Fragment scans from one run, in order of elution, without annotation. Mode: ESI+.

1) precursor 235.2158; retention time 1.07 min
Peak m/z;intensity
159.108;0.10
163.115;0.21
165.048;0.22
189.054;0.31
191.111;1.00
192.091;0.16
193.045;0.38
207.085;0.95
217.044;0.47
220.019;0.62

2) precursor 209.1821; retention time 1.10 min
Peak m/z;intensity
109.084;0.05
139.182;0.13
151.084;0.04
163.122;0.10
176.013;0.09
189.172;0.04
191.090;1.00
192.067;0.06
193.022;0.09
207.084;0.04

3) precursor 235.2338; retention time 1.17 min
Peak m/z;intensity
159.014;0.12
163.091;0.21
165.024;0.16
189.045;0.25
191.056;0.72
192.035;0.23
192.973;0.30
207.096;1.00
217.070;0.37
220.080;0.48

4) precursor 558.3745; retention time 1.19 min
Peak m/z;intensity
470.063;1.00
471.054;0.44
472.087;0.07
482.026;0.06
496.021;0.09
514.064;0.34
515.031;0.32
516.115;0.10
540.012;0.14
540.980;0.13

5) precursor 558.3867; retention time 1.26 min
Peak m/z;intensity
470.042;1.00
471.066;0.39
472.050;0.09
482.089;0.08
496.062;0.13
514.066;0.37
515.057;0.33
516.087;0.09
540.030;0.15
541.041;0.09

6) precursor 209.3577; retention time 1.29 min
Peak m/z;intensity
120.986;0.04
129.112;0.04
139.116;0.05
149.153;0.12
163.055;0.06
166.991;0.06
173.053;0.06
176.067;0.09
179.116;0.09
191.060;1.00

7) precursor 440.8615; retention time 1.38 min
Peak m/z;intensity
341.981;0.43
382.000;0.30
383.054;0.28
396.015;0.88
397.046;1.00
398.085;0.16
421.019;0.18
422.126;0.18
423.070;0.52
425.132;0.17

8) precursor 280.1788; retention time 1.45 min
Peak m/z;intensity
147.072;0.17
148.040;0.08
153.029;0.10
180.051;1.00
181.034;0.04
182.056;0.11
219.040;0.05
220.000;0.05
252.087;0.05

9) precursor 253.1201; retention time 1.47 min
Peak m/z;intensity
209.106;0.39
210.112;0.07
235.083;1.00
236.071;0.13

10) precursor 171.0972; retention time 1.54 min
Peak m/z;intensity
109.110;0.33
124.989;0.08
128.896;0.09
135.021;0.17
137.904;0.37
138.057;0.26
141.010;1.00
150.969;0.15
153.146;0.10
155.016;0.69

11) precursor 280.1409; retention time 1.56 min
Peak m/z;intensity
147.085;0.16
150.130;0.03
153.019;0.12
180.054;1.00
182.027;0.14
219.045;0.05
220.114;0.03
252.149;0.03
262.098;0.03
263.169;0.04

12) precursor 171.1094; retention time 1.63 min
Peak m/z;intensity
107.084;0.34
109.118;0.26
124.148;0.25
128.083;0.15
138.178;0.58
139.016;0.29
140.966;0.79
142.021;0.34
152.022;0.97
153.016;1.00

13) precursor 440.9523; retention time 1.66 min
Peak m/z;intensity
341.969;0.27
342.831;0.16
381.974;0.24
383.044;0.29
395.033;0.16
396.038;1.00
397.016;0.52
398.044;0.18
421.065;0.19
423.069;0.46

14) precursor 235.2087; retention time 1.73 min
Peak m/z;intensity
163.087;0.43
165.011;0.47
189.018;0.52
191.056;0.90
192.046;0.27
193.032;0.58
203.022;0.16
207.053;1.00
217.073;0.55
220.075;0.71

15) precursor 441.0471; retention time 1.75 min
Peak m/z;intensity
341.977;0.23
342.955;0.12
382.020;0.28
382.999;0.26
395.096;0.13
396.026;1.00
397.052;0.66
422.022;0.19
423.030;0.38
425.143;0.15

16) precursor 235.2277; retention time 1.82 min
Peak m/z;intensity
159.003;0.22
163.106;0.24
165.016;0.41
189.098;0.32
191.059;0.89
193.026;0.39
207.116;1.00
208.157;0.15
217.033;0.39
220.006;0.73

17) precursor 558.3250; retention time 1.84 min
Peak m/z;intensity
470.056;1.00
471.034;0.36
472.019;0.07
482.076;0.11
496.048;0.11
514.049;0.54
515.051;0.31
516.051;0.10
540.041;0.21
540.961;0.11

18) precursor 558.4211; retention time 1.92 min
Peak m/z;intensity
457.017;0.09
470.057;1.00
471.032;0.40
482.072;0.12
496.022;0.16
514.074;0.54
515.050;0.29
516.077;0.11
539.949;0.25
540.983;0.12

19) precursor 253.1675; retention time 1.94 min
Peak m/z;intensity
209.122;0.40
210.098;0.04
235.057;1.00
236.047;0.12

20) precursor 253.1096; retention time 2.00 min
Peak m/z;intensity
209.100;0.44
210.080;0.04
235.057;1.00
236.066;0.12

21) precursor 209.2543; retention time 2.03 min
Peak m/z;intensity
114.148;0.04
139.053;0.08
163.049;0.12
164.117;0.16
165.089;0.08
167.141;0.05
186.835;0.05
191.106;1.00
192.023;0.15
197.933;0.05

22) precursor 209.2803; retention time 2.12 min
Peak m/z;intensity
132.053;0.03
133.177;0.04
137.111;0.12
139.070;0.10
149.038;0.05
163.132;0.09
168.041;0.04
180.945;0.07
191.126;1.00
191.897;0.07

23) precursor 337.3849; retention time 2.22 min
Peak m/z;intensity
143.062;0.27
189.032;0.68
190.054;0.09
205.077;0.98
206.055;0.18
221.040;0.15
231.069;0.32
249.073;0.27
250.012;0.07
267.037;1.00

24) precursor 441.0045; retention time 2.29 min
Peak m/z;intensity
341.946;0.52
342.809;0.16
352.018;0.13
382.013;0.27
383.032;0.29
396.015;1.00
397.051;0.63
398.068;0.28
422.003;0.14
423.035;0.43

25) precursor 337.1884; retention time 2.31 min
Peak m/z;intensity
143.022;0.27
189.031;0.69
190.065;0.12
205.078;1.00
206.096;0.11
221.099;0.10
231.053;0.19
249.039;0.36
267.049;0.76
268.059;0.10

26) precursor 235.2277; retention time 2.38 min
Peak m/z;intensity
159.101;0.11
163.058;0.13
165.032;0.22
189.086;0.33
189.979;0.23
191.076;0.88
193.001;0.40
207.030;1.00
217.055;0.50
220.068;0.57

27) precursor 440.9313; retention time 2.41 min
Peak m/z;intensity
341.923;0.21
342.953;0.17
343.388;0.12
382.055;0.19
383.007;0.24
396.053;1.00
397.040;0.58
399.060;0.12
423.060;0.37
424.087;0.12

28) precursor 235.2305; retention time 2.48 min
Peak m/z;intensity
159.090;0.14
163.108;0.27
176.064;0.19
189.113;0.38
189.958;0.17
191.059;0.84
193.093;0.48
207.035;1.00
217.079;0.41
220.068;0.46

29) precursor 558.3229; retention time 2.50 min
Peak m/z;intensity
425.110;0.07
470.034;1.00
471.059;0.35
472.033;0.08
482.022;0.07
496.060;0.14
514.028;0.44
515.036;0.21
540.035;0.16
540.972;0.07

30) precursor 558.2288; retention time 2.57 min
Peak m/z;intensity
470.047;1.00
471.055;0.35
472.095;0.11
482.010;0.09
496.016;0.17
514.054;0.37
515.034;0.18
516.051;0.08
540.012;0.14
541.066;0.08

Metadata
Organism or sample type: Fungi
Acquired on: amaZon X
Study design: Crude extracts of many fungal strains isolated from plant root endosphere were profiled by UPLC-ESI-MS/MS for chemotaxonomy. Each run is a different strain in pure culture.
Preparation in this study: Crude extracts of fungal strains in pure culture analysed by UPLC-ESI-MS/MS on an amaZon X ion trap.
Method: UPLC-ESI-MS/MS, amaZon X
Setting: root endosphere isolate
Material: crude extract of pure fungal culture
Study: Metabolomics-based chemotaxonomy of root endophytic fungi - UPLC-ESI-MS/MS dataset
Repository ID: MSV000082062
